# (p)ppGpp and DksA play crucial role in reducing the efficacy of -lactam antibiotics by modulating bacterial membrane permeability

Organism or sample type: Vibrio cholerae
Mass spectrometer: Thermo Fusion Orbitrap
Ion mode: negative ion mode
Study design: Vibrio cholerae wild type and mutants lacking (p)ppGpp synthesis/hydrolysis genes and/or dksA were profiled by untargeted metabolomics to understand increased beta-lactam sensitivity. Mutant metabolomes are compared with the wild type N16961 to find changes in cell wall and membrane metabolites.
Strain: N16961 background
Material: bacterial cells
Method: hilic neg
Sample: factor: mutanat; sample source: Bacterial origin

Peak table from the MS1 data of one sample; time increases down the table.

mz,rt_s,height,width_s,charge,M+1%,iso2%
468.583,312,9.8e3,14,-,-,-
293.114,312,9.4e3,11,-,-,-
96.922,312,9.4e3,27,-,-,-
166.833,312,8.4e3,30,-,-,-
154.869,312,8.3e3,23,-,-,-
213.880,312,7.7e3,14,-,-,-
420.251,312,7.1e3,83,-,-,-
988.108,312,6.7e3,9,-,-,-
986.112,312,6.1e3,16,-,-,-
166.861,312,6.0e3,28,-,-,-
169.877,312,5.8e3,27,-,-,-
202.960,312,5.8e3,18,-,-,-
177.845,312,5.7e3,28,-,-,-
136.997,312,5.0e3,11,-,-,-
172.962,314,3.3e4,12,-,-,-
275.845,314,3.1e4,11,-,-,-
277.842,314,2.9e4,11,-,-,-
190.933,314,2.4e4,12,-,-,-
268.971,314,2.0e4,9,-,-,-
262.869,314,1.9e4,11,-,-,-
264.866,314,1.8e4,11,-,-,-
316.152,314,1.6e4,14,-,-,-
212.981,314,1.6e4,11,-,-,-
158.847,314,1.4e4,30,-,-,-
198.965,314,1.4e4,14,-,-,-
298.177,314,1.3e4,18,-,-,-
112.897,314,1.1e4,34,-,-,-
226.892,314,9.4e3,12,-,-,-
279.839,314,9.2e3,9,-,-,-
376.755,314,8.1e3,9,-,-,-
347.077,314,7.1e3,14,-,-,-
219.855,314,6.6e3,18,-,-,-
152.977,314,6.5e3,9,-,-,-
179.842,314,6.3e3,20,-,-,-
233.903,314,5.9e3,7,-,-,-
310.854,314,5.2e3,7,-,-,-
284.851,314,4.9e3,11,-,-,-
472.242,314,4.9e3,12,-,-,-
227.140,315,5.0e4,11,-,-,-
258.146,315,3.9e4,12,-,-,-
218.067,315,3.2e4,12,-,-,-
227.033,315,1.7e4,32,-,-,-
218.052,315,1.5e4,7,-,-,-
300.825,315,1.3e4,11,-,-,-
359.194,315,1.0e4,9,-,-,-
215.955,315,7.5e3,7,-,-,-
302.011,315,6.9e3,9,-,-,-
146.966,315,6.6e3,16,-,-,-
197.007,315,6.4e3,9,-,-,-
272.063,315,6.0e3,18,-,-,-
221.976,317,3.7e4,18,-,-,-
135.921,317,2.1e4,30,-,-,-
232.005,317,2.0e4,14,-,-,-
209.067,317,1.9e4,21,-,-,-
206.002,317,1.7e4,11,-,-,-
297.083,317,1.3e4,9,-,-,-
223.974,317,1.2e4,12,-,-,-
106.041,317,1.1e4,67,-,-,-
302.822,317,9.2e3,11,-,-,-
360.178,317,8.6e3,18,-,-,-
300.869,317,7.7e3,21,-,-,-
230.047,317,7.4e3,14,-,-,-
229.030,317,6.7e3,25,-,-,-
292.838,317,6.6e3,23,-,-,-
221.852,317,6.2e3,25,-,-,-
190.952,317,5.6e3,20,-,-,-
121.944,317,5.4e3,23,-,-,-
372.690,317,5.3e3,21,-,-,-
155.002,319,5.2e4,115,-,-,-
246.021,319,2.8e4,16,-,-,-
232.975,319,2.5e4,51,-,-,-
295.067,319,2.1e4,9,-,-,-
311.100,319,2.1e4,20,-,-,-
276.989,319,2.1e4,11,-,-,-
102.957,319,1.0e4,34,-,-,-
304.152,319,6.9e3,12,-,-,-
156.067,319,5.8e3,39,-,-,-
110.025,319,5.4e3,51,-,-,-
328.107,321,2.9e4,11,-,-,-
474.173,321,1.6e4,11,-,-,-
330.123,321,7.8e3,7,-,-,-
137.918,321,7.6e3,50,-,-,-
388.664,321,5.8e3,21,-,-,-
165.022,321,5.4e3,18,-,-,-
228.908,321,5.0e3,12,-,-,-
202.987,322,5.3e4,48,-,-,-
128.959,322,5.3e4,27,-,-,-
91.004,322,2.5e4,64,-,-,-
959.021,322,1.6e4,21,-,-,-
205.083,322,1.5e4,14,-,-,-
290.841,322,8.1e3,34,-,-,-
301.079,322,7.6e3,7,-,-,-
356.742,322,6.2e3,23,-,-,-
169.087,322,5.1e3,35,-,-,-
426.162,324,1.2e4,16,-,-,-
337.090,324,1.1e4,11,-,-,-
314.731,324,1.0e4,27,-,-,-
415.220,324,9.7e3,39,-,-,-
314.885,324,8.4e3,23,-,-,-
312.734,324,7.2e3,25,-,-,-
316.728,324,6.9e3,43,-,-,-
324.914,324,6.5e3,27,-,-,-
288.157,324,5.6e3,16,-,-,-
178.943,324,5.6e3,41,-,-,-
370.851,324,5.5e3,9,-,-,-
174.030,324,5.5e3,11,-,-,-
298.757,324,5.0e3,27,-,-,-
402.117,326,3.3e4,21,-,-,-
203.056,326,2.1e4,12,-,-,-
182.075,326,1.2e4,14,-,-,-
404.115,326,1.2e4,23,-,-,-
203.023,326,1.0e4,53,-,-,-
304.856,326,9.5e3,12,-,-,-
140.986,326,9.0e3,34,-,-,-
170.911,326,8.2e3,16,-,-,-
244.068,326,8.2e3,16,-,-,-
224.166,326,7.8e3,55,-,-,-
372.214,326,7.3e3,14,-,-,-
301.152,326,7.1e3,11,-,-,-
251.077,326,7.0e3,9,-,-,-
923.502,326,6.8e3,12,-,-,-
213.150,326,6.3e3,59,-,-,-
331.163,326,5.7e3,23,-,-,-
96.970,328,5.8e4,37,-,-,-
157.123,328,4.3e4,37,-,-,-
242.052,328,3.4e4,14,-,-,-
187.109,328,2.6e4,9,-,-,-
200.056,328,2.1e4,11,-,-,-
190.004,328,1.7e4,16,-,-,-
477.173,328,1.5e4,11,-,-,-
282.809,328,1.2e4,18,-,-,-
500.658,328,1.2e4,12,-,-,-
143.915,328,1.0e4,27,-,-,-
959.522,328,9.9e3,23,-,-,-
280.812,328,8.3e3,25,-,-,-
191.056,328,7.5e3,25,-,-,-
924.487,328,7.2e3,16,2,135,-
118.041,328,6.3e3,37,-,-,-
155.071,328,6.3e3,37,-,-,-
157.051,328,6.0e3,35,-,-,-
230.923,328,5.9e3,35,-,-,-
431.215,328,5.8e3,16,-,-,-
245.114,328,5.7e3,9,-,-,-
477.794,328,5.4e3,9,-,-,-
218.960,328,5.1e3,41,-,-,-
315.168,328,5.0e3,14,-,-,-
362.898,328,5.0e3,9,-,-,-
161.045,329,4.2e4,19,-,-,-
113.024,329,4.2e4,19,-,-,-
143.035,329,4.1e4,16,-,-,-
253.999,329,3.4e4,16,-,-,-
234.976,329,3.4e4,53,-,-,-
239.077,329,3.0e4,16,-,-,-
146.082,329,2.6e4,18,-,-,-
85.029,329,1.9e4,18,-,-,-
360.130,329,1.7e4,11,-,-,-
218.006,329,1.5e4,50,-,-,-
200.033,329,1.5e4,14,-,-,-
255.996,329,1.3e4,14,-,-,-
190.037,329,1.2e4,30,-,-,-
264.028,329,1.1e4,14,-,-,-
296.135,329,1.0e4,12,-,-,-
359.120,329,1.0e4,11,-,-,-
258.918,329,8.6e3,11,-,-,-
240.952,329,8.1e3,39,-,-,-
168.914,329,7.9e3,32,-,-,-
195.051,329,7.5e3,19,-,-,-
229.952,329,7.3e3,7,-,-,-
329.929,329,6.9e3,18,-,-,-
337.055,329,6.3e3,11,-,-,-
364.895,329,6.1e3,12,-,-,-
198.075,329,5.9e3,14,-,-,-
401.864,329,5.6e3,9,-,-,-
499.650,329,5.3e3,12,-,-,-
300.965,329,5.0e3,34,-,-,-
214.049,331,3.0e4,16,-,-,-
225.062,331,2.1e4,18,-,-,-
187.010,331,1.4e4,51,-,-,-
327.932,331,1.3e4,14,-,-,-
158.046,331,8.7e3,11,-,-,-
403.862,331,8.0e3,12,-,-,-
216.051,331,7.8e3,18,-,-,-
206.879,331,7.3e3,18,-,-,-
222.062,331,5.8e3,12,-,-,-
238.025,331,5.8e3,12,-,-,-
134.028,331,5.7e3,19,-,-,-
188.056,333,3.1e4,11,-,-,-
278.044,333,2.7e4,16,-,-,-
958.519,333,2.0e4,9,-,-,-
532.263,333,1.1e4,9,-,-,-
254.932,333,1.1e4,14,-,-,-
461.226,333,8.6e3,9,-,-,-
183.103,333,7.2e3,90,-,-,-
136.863,333,7.1e3,14,-,-,-
190.973,333,6.5e3,9,-,-,-
396.763,333,5.7e3,14,-,-,-
213.125,335,1.5e4,25,-,-,-
132.995,335,1.2e4,7,-,-,-
394.765,335,1.1e4,18,-,-,-
218.023,335,9.7e3,14,-,-,-
